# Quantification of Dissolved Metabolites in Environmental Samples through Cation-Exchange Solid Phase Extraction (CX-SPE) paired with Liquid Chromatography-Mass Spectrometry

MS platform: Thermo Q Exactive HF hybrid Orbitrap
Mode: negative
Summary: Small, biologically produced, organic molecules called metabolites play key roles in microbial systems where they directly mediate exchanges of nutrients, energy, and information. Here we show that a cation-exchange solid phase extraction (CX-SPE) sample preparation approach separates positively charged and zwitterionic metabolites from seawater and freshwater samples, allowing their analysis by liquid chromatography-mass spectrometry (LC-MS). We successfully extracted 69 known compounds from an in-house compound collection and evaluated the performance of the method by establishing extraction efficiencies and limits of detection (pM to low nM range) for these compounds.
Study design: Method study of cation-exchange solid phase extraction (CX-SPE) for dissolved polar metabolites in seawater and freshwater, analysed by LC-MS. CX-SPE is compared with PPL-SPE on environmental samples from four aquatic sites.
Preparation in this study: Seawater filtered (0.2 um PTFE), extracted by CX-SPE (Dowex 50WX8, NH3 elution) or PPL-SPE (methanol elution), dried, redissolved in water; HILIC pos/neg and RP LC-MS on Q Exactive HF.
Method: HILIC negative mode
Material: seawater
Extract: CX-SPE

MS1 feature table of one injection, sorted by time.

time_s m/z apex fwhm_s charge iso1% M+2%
394 154.947 4.0e5 79 - - -
394 79.956 3.2e5 13 - - -
394 167.053 1.5e5 25 - - -
394 157.025 1.5e5 14 - - -
394 143.034 1.0e5 144 - - -
394 76.987 6.5e4 8 - - -
394 378.146 6.0e4 55 - - -
395 208.934 2.0e5 81 - - -
395 175.062 1.2e5 11 - - -
395 212.019 6.6e4 53 - - -
396 184.001 1.2e5 13 - - -
396 162.078 6.5e4 7 - - -
397 156.066 7.2e4 118 - - -
397 211.277 5.1e4 57 - - -
399 188.994 2.8e5 20 - - -
400 242.013 6.1e4 10 - - -
400 166.014 4.9e4 26 - - -
401 139.998 1.4e5 13 - - -
401 152.002 9.0e4 13 - - -
402 100.985 3.1e5 101 - - -
402 451.946 8.4e4 18 - - -
402 420.171 7.0e4 61 - - -
403 61.001 4.0e5 23 - - -
403 189.491 3.0e5 21 2 26 -
403 101.060 1.7e5 11 - - -
403 622.179 7.5e4 15 - - -
404 227.152 8.5e4 9 - - -
404 171.102 6.3e4 21 - - -
404 281.249 6.1e4 61 - - -
404 165.040 5.5e4 35 - - -
405 237.958 7.9e4 9 - - -
405 634.083 7.4e4 15 - - -
405 178.054 5.9e4 85 - - -
406 155.988 1.7e5 13 - - -
406 61.017 1.5e5 18 - - -
406 200.055 1.5e5 11 - - -
406 670.154 8.5e4 11 - - -
406 170.082 5.2e4 38 - - -
407 240.515 6.4e4 18 - - -
407 283.629 6.0e4 159 - - -
408 114.935 4.3e5 16 - - -
408 61.036 6.7e4 33 - - -
408 95.984 6.0e4 7 - - -
409 93.034 3.5e5 19 - - -
409 304.193 1.1e5 12 - - -
409 183.526 7.1e4 10 - - -
409 99.055 4.9e4 35 - - -
410 401.013 3.3e5 10 1 26 -
410 459.066 3.3e5 10 1 27 -
410 136.040 2.5e5 13 - - -
410 61.116 2.3e5 9 - - -
410 118.029 1.6e5 14 - - -
410 134.894 1.5e5 21 - - -
410 304.204 1.5e5 14 - - -
410 167.053 1.4e5 12 - - -
410 200.737 1.3e5 10 - - -
410 199.272 1.0e5 7 - - -
410 283.985 9.7e4 16 - - -
410 61.027 9.0e4 19 - - -
410 413.086 8.0e4 12 - - -
410 199.097 8.0e4 29 - - -
411 422.995 2.8e5 13 - - -
411 373.968 2.0e5 18 1 20 -
411 389.047 1.7e5 17 - - -
411 261.977 1.6e5 19 - - -
411 412.094 1.4e5 15 - - -
411 119.034 1.3e5 26 - - -
411 191.009 1.2e5 12 - - -
411 156.996 1.1e5 16 - - -
411 136.891 5.0e4 9 - - -
412 211.998 4.2e5 17 - - -
412 133.051 4.1e5 4 - - -
412 171.067 4.1e5 5 - - -
412 159.067 3.0e5 4 - - -
412 144.056 2.4e5 4 - - -
412 122.035 2.3e5 6 - - -
412 172.062 1.8e5 7 - - -
412 162.067 1.6e5 7 - - -
412 181.991 1.1e5 13 - - -
412 110.071 1.0e5 92 - - -
412 212.018 8.5e4 142 - - -
412 257.962 7.1e4 18 - - -
412 203.009 6.8e4 14 - - -
412 257.240 5.7e4 30 - - -
412 185.105 5.0e4 28 - - -
413 105.045 4.3e5 4 - - -
413 131.035 4.2e5 4 - - -
413 118.040 3.2e5 5 - - -
413 148.051 3.2e5 5 - - -
413 147.067 3.1e5 4 - - -
413 150.067 2.7e5 4 - - -
413 186.078 2.6e5 5 - - -
413 189.002 1.6e5 11 - - -
413 116.024 1.4e5 4 - - -
413 185.083 1.2e5 5 - - -
413 135.030 1.0e5 11 - - -
413 200.094 1.0e5 5 - - -
413 166.014 7.0e4 30 - - -
413 164.082 5.8e4 4 - - -
413 219.992 5.8e4 7 - - -
413 212.982 9.0e4 24 - - -
413 281.249 8.2e4 24 - - -
414 189.982 2.3e5 10 - - -
414 258.045 1.7e5 10 - - -
415 149.986 2.7e5 84 - - -
415 167.053 1.5e5 5 - - -
416 183.496 2.1e5 12 2 17 -
417 202.991 2.3e5 13 - - -
417 213.502 8.6e4 16 - - -
417 131.009 6.4e4 9 - - -
417 157.086 5.9e4 43 - - -
418 130.087 3.0e5 16 - - -
418 88.987 5.6e4 26 - - -
418 99.044 5.1e4 12 - - -
419 288.978 8.0e4 14 - - -
419 139.014 5.9e4 18 - - -
420 148.051 4.2e5 7 - - -
420 130.040 3.8e5 10 - - -
420 163.062 3.8e5 7 - - -
420 118.040 3.7e5 10 - - -
420 136.051 3.6e5 9 - - -
420 110.035 3.6e5 7 - - -
420 133.051 3.5e5 5 - - -
420 131.036 3.5e5 10 - - -
420 134.035 3.4e5 7 - - -
420 123.056 3.2e5 26 - - -
420 159.067 2.6e5 11 - - -
420 122.035 2.6e5 9 - - -
420 147.067 2.5e5 10 - - -
420 186.078 2.5e5 6 - - -
420 95.024 2.4e5 9 - - -
420 124.051 2.4e5 18 - - -
420 66.009 2.2e5 8 - - -
420 65.997 2.2e5 10 - - -
420 175.062 2.1e5 7 - - -
420 149.046 1.9e5 5 - - -
420 107.024 1.8e5 15 - - -
420 96.056 1.7e5 10 - - -
420 90.009 1.7e5 10 - - -
420 177.078 1.7e5 7 - - -
420 162.067 1.7e5 7 - - -
420 108.019 1.6e5 8 - - -
420 172.062 1.6e5 15 - - -
420 146.072 1.6e5 11 - - -
420 116.024 1.6e5 7 - - -
420 189.078 1.3e5 6 - - -
420 135.067 1.3e5 9 - - -
420 202.073 1.3e5 7 - - -
420 190.073 1.2e5 7 - - -
420 183.992 1.2e5 11 - - -
420 162.078 1.2e5 19 - - -
420 121.040 1.2e5 8 - - -
420 67.029 1.2e5 15 - - -
420 160.062 9.2e4 5 - - -
420 225.090 9.0e4 15 - - -
420 146.035 8.2e4 18 - - -
420 120.019 7.7e4 4 - - -
420 107.037 7.4e4 13 - - -
420 204.089 6.9e4 5 - - -
420 174.067 6.7e4 8 - - -
420 188.057 6.7e4 16 - - -
420 84.019 6.7e4 7 - - -
420 188.094 6.5e4 7 - - -
420 191.057 6.4e4 4 - - -
420 203.093 6.3e4 7 - - -
420 228.089 6.2e4 12 - - -
420 138.030 5.3e4 35 - - -
420 140.046 5.3e4 15 - - -
420 93.045 5.2e4 15 - - -
421 79.956 3.9e5 10 - - -
421 68.013 3.6e5 8 - - -
421 82.029 3.3e5 11 - - -
421 138.067 1.9e5 7 - - -
421 161.045 1.9e5 15 - - -
421 111.055 1.8e5 16 - - -
421 108.056 1.6e5 9 - - -
421 134.072 1.4e5 7 - - -
421 266.068 1.4e5 11 - - -
421 123.067 1.1e5 7 - - -
421 104.024 7.8e4 6 - - -
421 191.094 7.1e4 15 - - -
421 107.060 6.9e4 19 - - -
421 98.035 6.8e4 9 - - -
421 164.082 6.2e4 9 - - -
421 123.019 5.7e4 7 - - -
421 158.072 5.5e4 5 - - -
421 152.046 5.4e4 14 - - -
421 238.128 5.2e4 52 - - -
421 379.139 4.9e4 17 - - -
423 115.014 2.3e5 9 - - -
423 184.001 8.9e4 18 - - -
423 147.019 5.2e4 12 - - -
424 114.935 3.7e5 9 - - -
425 233.013 1.1e5 11 - - -
425 198.501 6.1e4 8 - - -
426 136.991 1.3e5 131 - - -
426 238.036 1.1e5 13 - - -
427 224.013 9.2e4 63 - - -
427 95.975 9.1e4 133 - - -
427 215.129 9.0e4 18 - - -
